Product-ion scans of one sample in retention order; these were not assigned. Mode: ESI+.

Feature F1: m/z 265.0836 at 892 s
mzs = [137.0980, 153.0697, 159.0355, 159.0466, 160.0960, 164.8526, 169.0577, 172.8673, 178.9964, 196.1396, 203.0038, 213.0537, 221.0055, 265.0798]
intensities = [15, 15, 15, 18, 17, 18, 16, 19, 15, 22, 15, 42, 26, 100]

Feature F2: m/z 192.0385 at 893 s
mzs = [126.9575, 128.9533, 129.9470, 146.9633, 155.0514, 159.0343, 160.0184, 164.9881, 168.0335, 170.9735, 171.0349, 172.0253, 181.0316, 192.0386]
intensities = [41, 77, 36, 38, 26, 48, 48, 26, 34, 39, 34, 64, 68, 100]

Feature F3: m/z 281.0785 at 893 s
mzs = [177.0395, 190.8751, 228.0842, 231.9025, 239.0497, 239.8706, 241.8925, 243.1027, 258.9974, 259.8969, 261.0901, 263.2020, 272.0627, 281.0764]
intensities = [7, 8, 9, 14, 8, 10, 10, 8, 7, 8, 8, 11, 12, 100]

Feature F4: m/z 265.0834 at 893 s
mzs = [121.0301, 123.9852, 134.0634, 158.0297, 177.0386, 178.0925, 180.8854, 200.0595, 201.0947, 208.8847, 221.0107, 229.9508, 232.0647, 253.8790]
intensities = [80, 65, 83, 71, 64, 64, 62, 100, 56, 56, 59, 68, 65, 59]

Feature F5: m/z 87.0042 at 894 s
mzs = [76.9997, 77.9982, 87.0047]
intensities = [40, 13, 100]

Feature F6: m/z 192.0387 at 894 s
mzs = [79.0528, 118.9503, 128.9513, 135.0446, 146.9678, 147.9772, 164.9822, 167.9516, 170.9737, 172.0247, 173.9480, 185.0578, 189.0601, 192.0396]
intensities = [25, 34, 100, 35, 56, 37, 34, 33, 38, 64, 29, 56, 47, 42]

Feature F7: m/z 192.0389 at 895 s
mzs = [123.9651, 128.9540, 131.0433, 131.9727, 146.9585, 146.9819, 149.9607, 159.0184, 160.0187, 171.0268, 172.0247, 185.0601, 189.0417, 192.0394]
intensities = [34, 52, 26, 37, 69, 25, 33, 40, 100, 33, 81, 65, 51, 85]

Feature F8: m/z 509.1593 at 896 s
mzs = [213.0539, 251.0694, 252.0705, 265.0845, 266.0796, 267.0948, 281.0790, 282.0844, 299.0879, 394.1061]
intensities = [6, 35, 6, 27, 4, 7, 100, 10, 26, 4]

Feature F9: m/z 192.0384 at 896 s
mzs = [128.9497, 133.9608, 135.0452, 146.9600, 158.0377, 168.0191, 168.9577, 169.0222, 172.0269, 183.0351, 185.0619, 187.0389, 189.0536, 192.0371]
intensities = [100, 31, 38, 97, 30, 35, 34, 56, 89, 29, 81, 36, 65, 71]

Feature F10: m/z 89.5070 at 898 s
mzs = [77.0009, 77.9980, 78.9982, 81.9384, 86.0070, 87.0040]
intensities = [8, 25, 5, 12, 12, 100]

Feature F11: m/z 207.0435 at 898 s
mzs = [84.9602, 90.9494, 125.9843, 147.0433, 152.9583, 164.0448, 185.0447, 187.0424, 189.0551, 191.9062, 200.0461, 205.0495, 205.1323, 207.0438]
intensities = [27, 33, 44, 52, 25, 27, 43, 27, 37, 30, 100, 65, 30, 26]

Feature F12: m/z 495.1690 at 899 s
mzs = [211.0739, 213.0535, 229.0885, 243.0669, 251.0691, 252.0701, 265.0855, 266.0874, 267.0999, 268.1028, 269.0745, 285.1032, 394.0952]
intensities = [4, 6, 4, 5, 32, 4, 100, 18, 43, 7, 10, 4, 4]

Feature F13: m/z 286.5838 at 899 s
mzs = [172.8647, 174.8979, 182.0790, 187.0741, 211.0784, 213.0522, 226.8948, 229.0865, 246.8627, 264.8733, 273.0697, 275.0747, 282.0853, 282.8811]
intensities = [26, 24, 21, 18, 20, 30, 27, 100, 46, 40, 34, 81, 20, 63]

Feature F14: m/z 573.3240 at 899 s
mzs = [81.0283, 109.1012, 125.0578, 147.1158, 183.1010, 243.0697, 243.1717, 244.1701, 251.0669, 327.1571, 345.2403, 346.2454, 347.2462, 349.1409]
intensities = [11, 6, 8, 10, 13, 9, 34, 6, 6, 7, 100, 24, 7, 62]

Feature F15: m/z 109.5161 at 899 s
mzs = [77.9987, 86.0067, 87.0044, 88.0051, 96.0091, 97.0092, 99.0134, 99.9479]
intensities = [20, 8, 100, 4, 20, 5, 9, 4]

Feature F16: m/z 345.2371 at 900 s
mzs = [81.0306, 116.0725, 118.0422, 125.0566, 172.8700, 185.0603, 213.0558, 214.0611, 217.8616, 243.1714, 244.1769, 314.0868, 315.0917, 316.0956]
intensities = [35, 20, 14, 83, 17, 58, 88, 16, 14, 100, 24, 22, 14, 15]

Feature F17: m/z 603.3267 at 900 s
mzs = [213.0536, 228.0816, 229.0848, 243.0644, 243.1716, 244.1773, 258.0884, 281.0808, 345.2419, 346.2468, 347.2471, 349.1414, 350.1474, 374.0048]
intensities = [22, 16, 6, 6, 28, 6, 7, 14, 100, 30, 12, 71, 7, 12]

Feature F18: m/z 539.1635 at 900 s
mzs = [213.0520, 281.0789, 282.0828, 283.0870, 299.0910]
intensities = [6, 100, 14, 4, 29]

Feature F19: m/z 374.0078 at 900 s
mzs = [84.9585, 141.9570, 157.0668, 185.0600, 200.0470, 213.0564, 228.0799, 229.0870, 243.0690, 308.8886, 327.1603, 331.0822, 332.9973, 349.0215]
intensities = [9, 5, 6, 35, 15, 100, 21, 6, 10, 7, 11, 6, 9, 12]

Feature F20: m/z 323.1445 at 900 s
mzs = [213.0558, 217.0448, 239.0687, 253.0889, 255.0613, 271.0995, 281.0797, 282.0815, 290.0824, 297.1115, 299.0858, 311.1285, 321.1436, 323.1454]
intensities = [6, 8, 18, 8, 7, 11, 100, 16, 9, 38, 18, 12, 10, 38]

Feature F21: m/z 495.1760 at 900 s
mzs = [213.0525, 229.0910, 251.0703, 265.0842, 266.0858, 267.1003, 268.1064, 269.0771]
intensities = [5, 5, 23, 100, 12, 32, 4, 6]

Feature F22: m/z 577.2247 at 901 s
mzs = [125.0579, 147.1149, 174.8992, 189.0573, 228.0851, 229.0801, 321.1466, 345.2426, 346.2426, 347.2431, 349.1411, 350.1450, 535.4324]
intensities = [4, 7, 4, 4, 5, 6, 12, 14, 19, 6, 100, 31, 4]

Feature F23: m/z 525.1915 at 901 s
mzs = [229.0860, 243.0631, 265.0841, 266.0876, 267.0984, 281.0787, 282.0804]
intensities = [5, 4, 100, 15, 29, 44, 7]

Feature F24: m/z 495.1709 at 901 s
mzs = [251.0677, 252.0689, 265.0828, 266.0883, 267.0982]
intensities = [30, 7, 100, 16, 28]

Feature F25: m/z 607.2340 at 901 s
mzs = [125.0567, 229.0839, 243.1738, 244.1723, 259.0910, 281.0781, 282.0852, 345.2405, 346.2454, 349.1407, 350.1486, 386.1051]
intensities = [5, 6, 4, 4, 5, 7, 4, 13, 11, 100, 16, 5]

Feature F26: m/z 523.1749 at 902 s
mzs = [213.0643, 229.0871, 265.0849, 266.0872, 267.0997, 281.0797, 282.0809, 299.0886]
intensities = [5, 4, 100, 18, 24, 32, 8, 12]

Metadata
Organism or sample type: Citrus sinensis
MS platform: maXis 4G
Preparation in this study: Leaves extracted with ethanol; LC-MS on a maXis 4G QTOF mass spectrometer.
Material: leaf
Method: maXis 4G LC-MS
Extract: ethanol
Data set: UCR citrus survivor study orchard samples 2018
